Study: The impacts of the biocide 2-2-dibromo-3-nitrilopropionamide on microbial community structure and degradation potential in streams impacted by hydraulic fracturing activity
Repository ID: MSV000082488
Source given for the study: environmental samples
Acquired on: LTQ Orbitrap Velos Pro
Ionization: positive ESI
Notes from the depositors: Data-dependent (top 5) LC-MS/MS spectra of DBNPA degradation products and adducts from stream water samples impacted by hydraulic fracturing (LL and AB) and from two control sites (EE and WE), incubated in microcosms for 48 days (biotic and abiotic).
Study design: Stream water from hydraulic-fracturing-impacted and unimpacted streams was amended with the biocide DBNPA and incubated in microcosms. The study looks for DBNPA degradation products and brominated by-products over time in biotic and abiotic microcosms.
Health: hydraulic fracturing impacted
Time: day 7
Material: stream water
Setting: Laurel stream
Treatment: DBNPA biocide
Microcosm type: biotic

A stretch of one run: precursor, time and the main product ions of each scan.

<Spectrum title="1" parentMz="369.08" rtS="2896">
<masses>210.149 322.035 337.212 350.066 351.069 359.215</masses>
<heights>347 214 3411 10000 8916 300</heights>
</Spectrum>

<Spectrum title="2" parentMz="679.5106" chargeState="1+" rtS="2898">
<masses>209.166 326.283 336.231 435.336 452.363 562.399 643.496 661.506 662.509 679.516</masses>
<heights>1054 1052 1958 3689 2177 1138 1078 6660 4138 10000</heights>
</Spectrum>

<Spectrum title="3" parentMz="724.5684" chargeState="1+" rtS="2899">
<masses>336.221 409.218 505.102 506.106 523.113 524.117 545.391 679.410 706.454 706.507</masses>
<heights>599 511 1204 2673 4417 10000 507 2942 2598 584</heights>
</Spectrum>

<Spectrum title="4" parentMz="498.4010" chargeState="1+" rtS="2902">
<masses>272.197 337.212 354.239 355.224 382.234 454.291 454.348 455.323 463.292 481.302</masses>
<heights>695 2617 1403 928 1775 612 621 1106 1879 10000</heights>
</Spectrum>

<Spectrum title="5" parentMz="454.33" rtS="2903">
<masses>209.165 210.149 210.168 226.191 326.280 336.228 337.232 417.323 435.333 436.337</masses>
<heights>3052 742 403 982 262 2056 409 479 10000 2703</heights>
</Spectrum>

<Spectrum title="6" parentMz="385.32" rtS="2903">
<masses>175.003 226.144 334.728 335.229 350.065 353.207 367.093 367.221 368.077 368.254</masses>
<heights>201 284 1009 307 260 1150 552 462 10000 205</heights>
</Spectrum>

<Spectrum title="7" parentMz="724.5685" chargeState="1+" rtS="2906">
<masses>337.209 507.107 524.117 525.120 594.388 680.373 681.493 687.683 689.460 707.470</masses>
<heights>630 684 1088 1506 563 571 1174 523 1536 10000</heights>
</Spectrum>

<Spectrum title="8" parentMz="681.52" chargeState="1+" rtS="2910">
<masses>336.230 337.234 435.336 436.339 453.366 563.403 644.498 662.509 663.512 681.522</masses>
<heights>887 804 1448 2856 923 663 754 9180 3743 10000</heights>
</Spectrum>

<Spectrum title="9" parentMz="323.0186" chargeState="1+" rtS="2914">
<masses>251.034 295.024 304.024 305.027 323.019</masses>
<heights>1509 2010 10000 2505 1742</heights>
</Spectrum>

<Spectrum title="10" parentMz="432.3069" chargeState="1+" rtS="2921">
<masses>210.950 320.919 322.916 335.003 386.087 387.091 396.051 414.080 414.232 415.081</masses>
<heights>409 1633 812 406 1478 10000 1831 8008 506 442</heights>
</Spectrum>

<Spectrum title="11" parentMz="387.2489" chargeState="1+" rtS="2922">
<masses>120.024 337.211 338.216 355.223 356.226 369.238 370.242</masses>
<heights>233 360 1816 382 2551 1285 10000</heights>
</Spectrum>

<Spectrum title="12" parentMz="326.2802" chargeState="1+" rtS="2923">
<masses>100.112 182.154 182.190 199.217 209.165 210.149 227.175 308.186 308.270 309.254</masses>
<heights>721 908 511 531 10000 9077 4519 374 9458 467</heights>
</Spectrum>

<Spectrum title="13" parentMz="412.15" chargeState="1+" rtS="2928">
<masses>120.024 283.275 323.081 341.092 367.092 375.301 384.050 394.055 394.083 395.066</masses>
<heights>379 433 709 831 4028 873 795 529 835 10000</heights>
</Spectrum>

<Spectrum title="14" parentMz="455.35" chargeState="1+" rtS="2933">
<masses>209.165 210.168 226.191 227.195 336.228 337.232 418.326 436.336 437.339 455.349</masses>
<heights>2079 2069 767 717 808 2271 808 10000 1335 6021</heights>
</Spectrum>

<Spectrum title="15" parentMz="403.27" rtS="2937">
<masses>337.212 338.216 339.218 369.238 370.242 371.244 385.260</masses>
<heights>347 406 1577 779 1401 10000 575</heights>
</Spectrum>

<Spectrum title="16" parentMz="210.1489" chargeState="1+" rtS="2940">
<masses>100.112 111.044 112.076 126.091 128.071 140.071 147.117 164.143 182.154 192.138</masses>
<heights>1118 2881 990 922 6240 2612 1002 1081 10000 4368</heights>
</Spectrum>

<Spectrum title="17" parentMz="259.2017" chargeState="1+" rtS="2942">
<masses>100.112 117.139 209.165 210.149 227.175 242.175</masses>
<heights>2029 503 10000 1454 5142 518</heights>
</Spectrum>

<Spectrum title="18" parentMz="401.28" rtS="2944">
<masses>210.149 227.176 228.160 242.176 259.202 337.213 338.216 369.239 370.242 383.255</masses>
<heights>1685 613 862 1566 306 6191 452 10000 1553 543</heights>
</Spectrum>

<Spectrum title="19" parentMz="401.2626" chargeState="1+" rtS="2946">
<masses>227.176 228.160 242.175 243.179 337.213 338.216 369.239 370.242 383.254 384.258</masses>
<heights>332 320 587 390 2683 3071 10000 8550 636 529</heights>
</Spectrum>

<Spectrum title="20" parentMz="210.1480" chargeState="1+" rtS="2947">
<masses>136.112 147.117 164.143 166.159 174.128 175.112 190.123 192.138 193.142 210.149</masses>
<heights>478 500 2529 901 908 967 547 10000 2223 4700</heights>
</Spectrum>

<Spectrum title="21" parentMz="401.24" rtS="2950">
<masses>210.150 227.177 228.161 242.177 259.203 337.214 369.240 370.244 383.256</masses>
<heights>993 482 601 1097 235 5229 10000 510 607</heights>
</Spectrum>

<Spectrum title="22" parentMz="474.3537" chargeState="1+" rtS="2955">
<masses>249.197 259.202 382.233 399.249 400.244 429.223 429.269 429.764 442.256 457.354</masses>
<heights>4531 5679 2568 10000 2230 5894 7485 2566 4324 2539</heights>
</Spectrum>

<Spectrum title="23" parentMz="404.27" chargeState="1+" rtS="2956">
<masses>338.216 339.218 340.221 370.242 371.245 372.247 386.262</masses>
<heights>487 393 1398 1211 1383 10000 416</heights>
</Spectrum>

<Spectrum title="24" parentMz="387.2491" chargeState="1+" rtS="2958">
<masses>210.149 227.175 228.159 242.175 337.212 355.223 369.238</masses>
<heights>435 462 487 409 5010 3218 10000</heights>
</Spectrum>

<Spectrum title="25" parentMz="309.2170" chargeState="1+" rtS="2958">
<masses>100.112 111.044 112.076 128.071 140.071 182.154 209.165 210.149 227.176 291.008</masses>
<heights>439 1072 408 1209 752 7671 720 10000 614 398</heights>
</Spectrum>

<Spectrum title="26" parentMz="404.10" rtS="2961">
<masses>309.880 337.207 339.219 340.221 369.238 370.242 371.244 372.247 386.262 401.260</masses>
<heights>369 443 958 1044 491 1813 10000 8350 641 407</heights>
</Spectrum>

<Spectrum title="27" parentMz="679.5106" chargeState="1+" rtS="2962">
<masses>326.283 336.231 435.337 436.321 452.363 562.400 643.496 661.507 662.510 679.516</masses>
<heights>1119 1941 3496 1111 2299 1324 1272 9609 4578 10000</heights>
</Spectrum>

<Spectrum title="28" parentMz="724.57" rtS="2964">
<masses>237.029 431.459 505.105 506.106 523.114 524.117 616.174 639.625 679.411 699.491</masses>
<heights>650 674 1305 3901 3960 10000 2961 754 5137 824</heights>
</Spectrum>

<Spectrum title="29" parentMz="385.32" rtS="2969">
<masses>226.144 240.159 242.175 243.179 244.181 334.727 335.197 353.207 367.223 368.077</masses>
<heights>657 600 512 871 847 798 768 4983 1735 10000</heights>
</Spectrum>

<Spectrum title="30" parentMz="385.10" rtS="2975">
<masses>210.149 211.152 242.175 243.179 244.181 334.727 353.207 367.092 367.223 368.076</masses>
<heights>970 763 2137 3696 1061 1361 4880 704 1738 10000</heights>
</Spectrum>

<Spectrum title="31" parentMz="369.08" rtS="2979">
<masses>210.149 227.176 228.160 242.175 337.212 350.066 351.069</masses>
<heights>1302 431 601 704 10000 1355 579</heights>
</Spectrum>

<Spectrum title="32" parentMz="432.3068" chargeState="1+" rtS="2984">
<masses>320.920 322.916 332.197 382.206 386.088 387.091 396.051 400.216 414.080 414.232</masses>
<heights>5508 3372 1004 1819 1284 10000 1669 1343 8994 8809</heights>
</Spectrum>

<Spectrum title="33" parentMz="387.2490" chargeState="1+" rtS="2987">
<masses>120.024 337.212 338.215 355.223 356.226 369.239 370.242</masses>
<heights>314 298 2112 508 2817 1158 10000</heights>
</Spectrum>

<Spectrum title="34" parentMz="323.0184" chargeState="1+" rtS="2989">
<masses>251.034 295.024 304.024 305.028 323.019</masses>
<heights>1565 2122 10000 2581 1686</heights>
</Spectrum>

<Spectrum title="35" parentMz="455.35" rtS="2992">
<masses>209.165 210.168 226.191 227.195 336.228 337.232 418.326 436.336 437.339 455.349</masses>
<heights>2188 1990 781 709 830 2317 811 10000 1406 5493</heights>
</Spectrum>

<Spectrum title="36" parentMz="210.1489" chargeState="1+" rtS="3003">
<masses>100.112 111.044 112.076 126.091 128.071 139.087 140.071 164.143 182.154 192.138</masses>
<heights>2467 2413 897 1138 6060 1000 2532 1003 10000 5508</heights>
</Spectrum>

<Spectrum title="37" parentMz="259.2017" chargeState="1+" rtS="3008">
<masses>100.112 117.139 209.165 210.149 227.176 242.139 242.175</masses>
<heights>1722 468 10000 1510 5586 287 512</heights>
</Spectrum>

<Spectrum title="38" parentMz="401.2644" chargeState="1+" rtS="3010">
<masses>243.179 337.212 338.216 369.238 370.242 384.258</masses>
<heights>227 543 2128 2307 10000 528</heights>
</Spectrum>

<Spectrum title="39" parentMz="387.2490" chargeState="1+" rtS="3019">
<masses>210.149 227.176 228.159 242.175 259.202 337.212 355.223 369.238</masses>
<heights>363 477 439 398 203 4976 3142 10000</heights>
</Spectrum>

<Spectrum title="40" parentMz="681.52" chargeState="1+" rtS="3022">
<masses>209.165 336.228 337.232 435.333 436.337 453.364 644.495 662.505 663.508 681.518</masses>
<heights>682 881 864 1317 2620 937 800 10000 3662 9321</heights>
</Spectrum>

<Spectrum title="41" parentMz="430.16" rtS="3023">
<masses>318.922 320.919 342.019 368.077 380.189 385.103 385.243 398.201 412.047 412.216</masses>
<heights>1117 1213 811 1193 454 10000 1777 688 480 1263</heights>
</Spectrum>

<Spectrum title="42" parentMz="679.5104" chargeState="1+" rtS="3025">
<masses>209.167 326.283 336.231 435.336 452.363 562.400 643.496 661.506 662.510 679.516</masses>
<heights>993 1095 1932 3538 2174 1117 1053 6963 4006 10000</heights>
</Spectrum>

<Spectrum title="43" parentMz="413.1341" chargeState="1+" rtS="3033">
<masses>271.165 272.169 364.718 368.077 369.080 382.207 395.066 396.069 396.127 397.072</masses>
<heights>537 845 456 1156 10000 474 798 3391 1278 398</heights>
</Spectrum>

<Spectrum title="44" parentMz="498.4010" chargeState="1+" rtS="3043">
<masses>133.068 215.129 322.246 347.208 391.743 435.260 453.270 453.345 480.129 481.339</masses>
<heights>275 638 299 411 414 2759 1013 10000 379 340</heights>
</Spectrum>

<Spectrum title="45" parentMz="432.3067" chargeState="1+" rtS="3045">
<masses>120.024 320.919 322.916 333.198 386.087 387.091 388.082 396.050 414.080 414.232</masses>
<heights>337 1570 745 419 1396 10000 390 1711 4241 814</heights>
</Spectrum>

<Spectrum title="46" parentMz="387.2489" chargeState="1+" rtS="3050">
<masses>337.211 338.216 355.223 356.226 369.238 370.242</masses>
<heights>448 1886 470 2634 1353 10000</heights>
</Spectrum>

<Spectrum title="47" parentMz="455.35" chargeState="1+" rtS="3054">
<masses>209.165 210.168 226.191 227.195 336.228 337.232 418.326 436.336 437.339 455.349</masses>
<heights>2184 2040 745 734 836 2224 770 10000 1338 5723</heights>
</Spectrum>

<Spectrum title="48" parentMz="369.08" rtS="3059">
<masses>210.149 227.175 228.159 242.175 337.212 350.066 351.069</masses>
<heights>2032 486 641 869 10000 731 1875</heights>
</Spectrum>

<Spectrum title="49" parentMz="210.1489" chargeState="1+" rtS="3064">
<masses>100.112 111.044 126.091 127.087 128.071 139.087 140.071 164.143 182.154 192.138</masses>
<heights>3010 2258 1105 1326 5454 1812 2218 1306 10000 5957</heights>
</Spectrum>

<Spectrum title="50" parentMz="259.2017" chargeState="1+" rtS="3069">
<masses>100.112 117.139 209.165 210.149 227.175 241.155 242.139 242.175</masses>
<heights>1759 388 10000 1354 5464 303 512 371</heights>
</Spectrum>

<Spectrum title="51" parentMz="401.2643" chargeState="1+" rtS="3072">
<masses>242.175 243.179 337.212 338.216 369.238 370.242 384.258</masses>
<heights>246 257 897 2235 4211 10000 492</heights>
</Spectrum>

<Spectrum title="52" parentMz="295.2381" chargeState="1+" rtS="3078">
<masses>100.112 166.159 168.175 185.201 209.165 210.149 212.165 227.175 277.228 278.211</masses>
<heights>457 475 10000 615 1859 360 432 4988 3613 222</heights>
</Spectrum>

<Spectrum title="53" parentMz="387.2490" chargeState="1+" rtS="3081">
<masses>210.149 227.175 228.159 242.175 337.212 355.223 369.238</masses>
<heights>346 426 415 357 4714 3240 10000</heights>
</Spectrum>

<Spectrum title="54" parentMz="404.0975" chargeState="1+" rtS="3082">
<masses>120.024 243.177 338.215 339.218 340.221 370.242 371.244 372.247 385.261 386.264</masses>
<heights>202 257 685 941 1370 1536 4609 10000 222 523</heights>
</Spectrum>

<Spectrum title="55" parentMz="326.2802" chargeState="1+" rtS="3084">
<masses>100.112 120.024 182.154 199.217 209.165 210.149 227.175 308.270 309.181 309.253</masses>
<heights>690 359 989 601 9985 10000 4526 9453 431 527</heights>
</Spectrum>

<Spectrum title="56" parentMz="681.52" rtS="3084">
<masses>336.229 337.232 435.334 436.337 453.364 563.401 644.495 662.506 663.509 681.519</masses>
<heights>942 905 1382 2676 963 682 728 9956 3870 10000</heights>
</Spectrum>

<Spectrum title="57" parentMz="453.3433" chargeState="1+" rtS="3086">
<masses>209.167 210.151 226.193 326.283 336.231 337.234 417.326 435.336 436.340 453.347</masses>
<heights>4426 1323 2162 491 3801 581 930 10000 3020 6406</heights>
</Spectrum>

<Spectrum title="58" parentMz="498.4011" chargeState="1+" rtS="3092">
<masses>337.212 354.239 355.223 382.234 391.743 392.245 454.348 455.323 463.292 481.302</masses>
<heights>2328 924 1105 1777 1471 844 849 1064 2837 10000</heights>
</Spectrum>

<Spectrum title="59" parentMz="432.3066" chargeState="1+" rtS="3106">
<masses>320.919 322.916 333.202 335.004 386.087 387.091 388.081 396.050 414.080 414.232</masses>
<heights>1771 1131 352 359 857 10000 562 1245 4661 815</heights>
</Spectrum>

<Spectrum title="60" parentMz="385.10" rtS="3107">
<masses>234.178 240.160 243.178 334.728 335.229 350.066 353.207 367.092 367.221 368.076</masses>
<heights>264 245 312 1049 263 231 1213 396 540 10000</heights>
</Spectrum>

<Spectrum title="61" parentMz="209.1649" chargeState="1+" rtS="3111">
<masses>82.065 83.085 96.081 100.112 110.060 122.060 127.087 139.087 192.138 209.165</masses>
<heights>322 479 500 9653 1120 258 6353 10000 695 327</heights>
</Spectrum>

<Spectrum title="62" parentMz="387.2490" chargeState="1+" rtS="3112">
<masses>120.023 338.216 355.224 356.226 369.239 370.242</masses>
<heights>229 2090 294 2683 535 10000</heights>
</Spectrum>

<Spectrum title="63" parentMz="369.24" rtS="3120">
<masses>210.149 227.176 228.160 242.175 337.212 350.066 351.069</masses>
<heights>1465 447 605 717 10000 1001 2532</heights>
</Spectrum>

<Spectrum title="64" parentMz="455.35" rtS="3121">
<masses>209.165 210.168 226.191 227.195 336.228 337.232 418.326 436.336 437.339 455.350</masses>
<heights>1737 1652 620 610 635 1890 628 10000 1595 1598</heights>
</Spectrum>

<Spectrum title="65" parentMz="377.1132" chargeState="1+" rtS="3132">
<masses>303.040 321.051 331.071 349.082</masses>
<heights>271 1354 1869 10000</heights>
</Spectrum>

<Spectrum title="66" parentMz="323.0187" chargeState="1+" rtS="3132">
<masses>251.034 295.024 304.024 305.028 323.019</masses>
<heights>1431 1951 10000 2739 1635</heights>
</Spectrum>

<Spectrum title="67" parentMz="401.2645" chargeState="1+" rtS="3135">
<masses>242.175 243.179 337.212 338.216 369.238 370.242 384.258</masses>
<heights>236 210 775 2196 3716 10000 529</heights>
</Spectrum>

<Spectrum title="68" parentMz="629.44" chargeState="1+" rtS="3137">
<masses>337.212 338.216 369.239 370.242 468.364 469.346 596.410 597.413 610.426 611.429</masses>
<heights>1301 1738 2118 3223 1179 2007 10000 3140 4697 1412</heights>
</Spectrum>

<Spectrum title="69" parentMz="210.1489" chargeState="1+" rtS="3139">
<masses>100.112 111.044 126.091 127.087 128.071 139.087 140.071 164.143 182.154 192.138</masses>
<heights>3223 2250 1231 1451 5723 1772 2025 1105 10000 5610</heights>
</Spectrum>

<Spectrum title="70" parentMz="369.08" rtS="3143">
<masses>210.149 242.175 337.212 350.066 351.069</masses>
<heights>382 226 3745 10000 3987</heights>
</Spectrum>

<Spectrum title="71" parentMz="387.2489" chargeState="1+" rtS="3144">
<masses>210.149 227.176 228.160 242.175 259.202 337.212 355.223 369.238</masses>
<heights>516 490 518 468 206 5317 3264 10000</heights>
</Spectrum>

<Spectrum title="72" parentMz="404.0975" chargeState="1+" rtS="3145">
<masses>304.017 338.215 339.218 340.221 369.238 370.242 371.244 372.247 386.085 386.277</masses>
<heights>218 670 837 1433 214 1346 4294 10000 212 277</heights>
</Spectrum>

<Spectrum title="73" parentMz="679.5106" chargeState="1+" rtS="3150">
<masses>209.166 326.283 336.231 435.336 452.363 562.400 643.496 661.506 662.510 679.516</masses>
<heights>975 1057 1852 3438 2083 1160 1078 7437 3994 10000</heights>
</Spectrum>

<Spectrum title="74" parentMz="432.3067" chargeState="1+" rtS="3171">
<masses>210.950 320.919 322.916 382.205 386.087 387.091 388.082 396.050 414.080 414.231</masses>
<heights>544 2190 1869 387 1034 10000 536 1075 3342 1622</heights>
</Spectrum>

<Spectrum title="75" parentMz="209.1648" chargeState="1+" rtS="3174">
<masses>82.065 83.086 84.081 96.081 100.112 110.060 127.087 139.087 192.138 209.165</masses>
<heights>329 513 314 517 9922 1211 6709 10000 710 409</heights>
</Spectrum>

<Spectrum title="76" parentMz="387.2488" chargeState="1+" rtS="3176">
<masses>338.216 356.226 369.238 370.242</masses>
<heights>1812 2573 432 10000</heights>
</Spectrum>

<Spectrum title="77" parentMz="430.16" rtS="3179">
<masses>208.953 318.922 320.918 368.077 385.103 385.243 402.061 412.046 413.053 413.076</masses>
<heights>365 553 727 1532 10000 1971 583 1063 434 466</heights>
</Spectrum>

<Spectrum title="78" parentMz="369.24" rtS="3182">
<masses>210.149 227.176 228.160 242.175 337.212 350.066 351.069</masses>
<heights>1572 460 594 775 10000 966 3074</heights>
</Spectrum>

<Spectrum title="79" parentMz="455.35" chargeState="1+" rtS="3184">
<masses>209.165 210.168 226.191 227.195 336.228 337.232 418.326 436.336 437.339 455.349</masses>
<heights>2318 2141 776 746 846 2432 856 10000 1334 7285</heights>
</Spectrum>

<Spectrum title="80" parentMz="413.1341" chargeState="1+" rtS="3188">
<masses>272.168 337.212 368.076 369.080 369.238 382.234 395.066 396.070 396.127 397.072</masses>
<heights>773 979 2206 8706 1810 1157 3982 10000 1450 817</heights>
</Spectrum>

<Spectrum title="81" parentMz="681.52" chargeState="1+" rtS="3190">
<masses>336.229 337.232 435.334 436.338 453.364 563.401 644.495 662.506 663.509 681.519</masses>
<heights>843 790 1257 2479 873 670 714 10000 3386 9014</heights>
</Spectrum>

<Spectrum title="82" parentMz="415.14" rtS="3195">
<masses>224.165 242.175 256.191 259.202 273.181 351.228 383.217 383.254 397.233 397.270</masses>
<heights>381 463 917 1066 219 1714 1108 10000 936 414</heights>
</Spectrum>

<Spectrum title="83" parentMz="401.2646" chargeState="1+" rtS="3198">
<masses>337.212 338.216 369.238 370.242 384.258</masses>
<heights>619 2085 2900 10000 517</heights>
</Spectrum>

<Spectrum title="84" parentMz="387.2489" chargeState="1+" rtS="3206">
<masses>210.149 227.176 228.159 242.175 259.202 337.212 355.223 369.238</masses>
<heights>554 518 491 474 215 5303 3320 10000</heights>
</Spectrum>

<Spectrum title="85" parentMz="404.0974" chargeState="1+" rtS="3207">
<masses>338.216 339.219 340.221 369.238 370.242 371.245 372.247 375.990 386.263</masses>
<heights>571 764 1697 264 1527 4414 10000 391 618</heights>
</Spectrum>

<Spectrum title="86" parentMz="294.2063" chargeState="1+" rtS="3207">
<masses>107.086 121.101 128.071 149.133 167.143 184.170 250.217 258.185 266.211 276.196</masses>
<heights>384 361 369 10000 5415 977 432 253 536 1785</heights>
</Spectrum>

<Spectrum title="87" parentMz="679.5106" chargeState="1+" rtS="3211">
<masses>326.283 336.231 435.337 436.340 452.363 562.400 643.496 661.506 662.510 679.516</masses>
<heights>1030 1874 3481 987 2069 1075 1028 6284 3789 10000</heights>
</Spectrum>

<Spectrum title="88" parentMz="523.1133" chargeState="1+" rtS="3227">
<masses>209.165 210.168 295.238 296.242 436.337 453.344 454.347 504.399 505.103 505.402</masses>
<heights>426 315 297 389 550 280 1348 5444 10000 716</heights>
</Spectrum>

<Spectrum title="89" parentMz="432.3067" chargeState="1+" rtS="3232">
<masses>210.951 320.919 322.916 335.001 386.087 387.091 387.182 388.922 396.051 414.080</masses>
<heights>346 1365 989 301 1440 10000 296 291 1270 3035</heights>
</Spectrum>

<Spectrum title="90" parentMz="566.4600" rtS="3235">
<masses>224.831 368.136 435.333 453.344 454.346 459.863 548.417 557.422 557.924 558.299</masses>
<heights>230 233 2407 10000 1600 258 1095 4036 2120 271</heights>
</Spectrum>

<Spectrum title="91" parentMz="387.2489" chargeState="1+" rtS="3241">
<masses>120.024 337.210 338.216 355.222 356.226 369.239 370.242</masses>
<heights>209 248 1725 309 2754 674 10000</heights>
</Spectrum>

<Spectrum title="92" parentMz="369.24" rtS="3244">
<masses>210.149 227.175 228.159 242.175 337.212 350.066 351.069</masses>
<heights>1371 411 602 712 10000 1227 3235</heights>
</Spectrum>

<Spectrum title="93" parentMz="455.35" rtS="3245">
<masses>209.165 210.168 226.191 227.195 336.228 337.232 418.326 436.336 437.339 455.350</masses>
<heights>1863 1807 697 664 737 2065 690 10000 1351 4038</heights>
</Spectrum>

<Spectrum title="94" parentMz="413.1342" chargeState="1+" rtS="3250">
<masses>305.117 337.211 364.717 368.076 369.080 369.237 386.069 395.066 396.070 396.127</masses>
<heights>313 351 589 1476 10000 542 544 1098 3257 1373</heights>
</Spectrum>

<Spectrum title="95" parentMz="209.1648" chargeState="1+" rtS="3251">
<masses>83.085 84.081 96.081 100.112 110.060 122.060 127.087 139.087 192.138 209.165</masses>
<heights>418 304 508 9736 1125 282 6465 10000 699 332</heights>
</Spectrum>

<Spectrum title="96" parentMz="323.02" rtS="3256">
<masses>251.034 294.040 295.024 304.024 305.027 323.019</masses>
<heights>1092 285 1333 10000 2485 1127</heights>
</Spectrum>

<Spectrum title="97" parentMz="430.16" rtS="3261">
<masses>216.123 318.922 320.917 368.076 385.103 385.206 385.243 402.061 412.046 413.053</masses>
<heights>380 545 401 1581 10000 288 1752 607 525 611</heights>
</Spectrum>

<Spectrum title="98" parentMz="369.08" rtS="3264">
<masses>210.149 337.212 350.066 351.069</masses>
<heights>284 3389 10000 8242</heights>
</Spectrum>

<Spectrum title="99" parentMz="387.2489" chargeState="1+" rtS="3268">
<masses>210.149 227.175 228.159 242.175 337.212 355.223 369.238</masses>
<heights>406 460 450 408 4951 3289 10000</heights>
</Spectrum>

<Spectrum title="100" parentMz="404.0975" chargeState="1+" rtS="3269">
<masses>338.215 339.218 340.221 359.060 369.239 370.242 371.244 372.247 386.103 386.263</masses>
<heights>687 1415 1932 443 576 2386 8438 10000 461 551</heights>
</Spectrum>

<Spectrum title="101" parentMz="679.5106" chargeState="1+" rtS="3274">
<masses>326.283 336.231 435.337 436.321 452.363 562.400 643.496 661.507 662.510 679.516</masses>
<heights>1085 1798 3459 1000 2174 1205 1166 8110 4163 10000</heights>
</Spectrum>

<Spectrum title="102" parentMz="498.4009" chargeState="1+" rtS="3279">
<masses>216.123 391.743 392.245 392.746 453.339 454.348 455.029 481.304 481.337 481.379</masses>
<heights>894 10000 3398 907 1037 2551 1289 2367 1752 1013</heights>
</Spectrum>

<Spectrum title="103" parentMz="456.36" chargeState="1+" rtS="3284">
<masses>209.165 210.168 228.175 245.201 338.234 354.254 355.238 437.339 438.346 456.358</masses>
<heights>876 1071 715 1310 916 999 2817 10000 1531 2532</heights>
</Spectrum>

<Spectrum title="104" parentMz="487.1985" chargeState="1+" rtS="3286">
<masses>225.164 243.174 260.201 278.211 351.243 369.254 387.264 405.275 468.194 469.188</masses>
<heights>1550 828 1293 1809 2324 6812 6221 844 1060 10000</heights>
</Spectrum>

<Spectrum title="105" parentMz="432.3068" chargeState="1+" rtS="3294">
<masses>210.951 257.983 320.919 322.915 386.088 387.091 387.180 396.050 397.054 414.080</masses>
<heights>237 208 854 587 1241 10000 784 1023 226 2489</heights>
</Spectrum>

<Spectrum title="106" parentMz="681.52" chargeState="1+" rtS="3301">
<masses>336.229 337.232 435.334 436.338 453.364 563.401 644.496 662.506 663.509 681.519</masses>
<heights>820 856 1273 2332 869 620 796 10000 3447 8032</heights>
</Spectrum>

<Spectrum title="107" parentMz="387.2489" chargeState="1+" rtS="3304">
<masses>337.211 338.216 355.223 356.226 369.238 370.242</masses>
<heights>289 1743 314 2465 806 10000</heights>
</Spectrum>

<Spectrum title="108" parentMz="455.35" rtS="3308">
<masses>209.165 210.168 226.191 227.195 336.228 337.232 418.326 436.336 437.339 455.350</masses>
<heights>1945 1836 695 651 756 2046 739 10000 1340 4519</heights>
</Spectrum>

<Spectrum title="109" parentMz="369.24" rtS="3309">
<masses>210.149 227.176 228.160 242.175 337.212 350.066 351.069</masses>
<heights>1355 447 561 660 10000 1373 3718</heights>
</Spectrum>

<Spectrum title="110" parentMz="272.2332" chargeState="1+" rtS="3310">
<masses>153.078 167.094 193.097 216.974 229.981 230.989 231.997 245.028 246.012 255.170</masses>
<heights>1027 2267 799 637 2052 778 1428 3171 6040 10000</heights>
</Spectrum>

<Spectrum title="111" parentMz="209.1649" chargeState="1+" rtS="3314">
<masses>82.065 83.085 84.081 96.081 100.112 110.060 127.087 139.087 192.138 209.165</masses>
<heights>248 491 252 462 9512 1203 6465 10000 706 273</heights>
</Spectrum>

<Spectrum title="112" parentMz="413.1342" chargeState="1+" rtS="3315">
<masses>368.076 369.080 395.066 396.070 396.128</masses>
<heights>1377 10000 304 1761 1158</heights>
</Spectrum>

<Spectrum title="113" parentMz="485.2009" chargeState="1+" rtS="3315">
<masses>225.164 243.174 278.212 351.243 369.254 387.264 405.275 449.312 467.190 467.323</masses>
<heights>1396 914 1584 3362 5249 4814 724 1658 10000 1320</heights>
</Spectrum>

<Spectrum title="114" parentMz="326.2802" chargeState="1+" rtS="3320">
<masses>100.112 182.154 182.191 192.138 199.217 209.165 210.149 227.176 308.270 309.253</masses>
<heights>654 997 610 291 771 9937 9688 4619 10000 447</heights>
</Spectrum>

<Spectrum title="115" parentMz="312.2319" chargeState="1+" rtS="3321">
<masses>168.175 172.112 173.120 186.128 228.175 294.206 295.210 312.232</masses>
<heights>60 141 449 184 164 1648 52 10000</heights>
</Spectrum>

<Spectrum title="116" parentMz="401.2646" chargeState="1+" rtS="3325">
<masses>243.179 337.212 338.216 369.238 370.242 384.258</masses>
<heights>212 508 2064 1949 10000 503</heights>
</Spectrum>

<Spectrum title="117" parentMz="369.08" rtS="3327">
<masses>210.149 242.175 337.212 350.066 351.069</masses>
<heights>434 250 4172 10000 6533</heights>
</Spectrum>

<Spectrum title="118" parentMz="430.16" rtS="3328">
<masses>129.172 254.199 320.920 368.076 385.103 385.206 385.243 402.061 412.049 413.075</masses>
<heights>253 246 485 1304 10000 375 1392 349 378 590</heights>
</Spectrum>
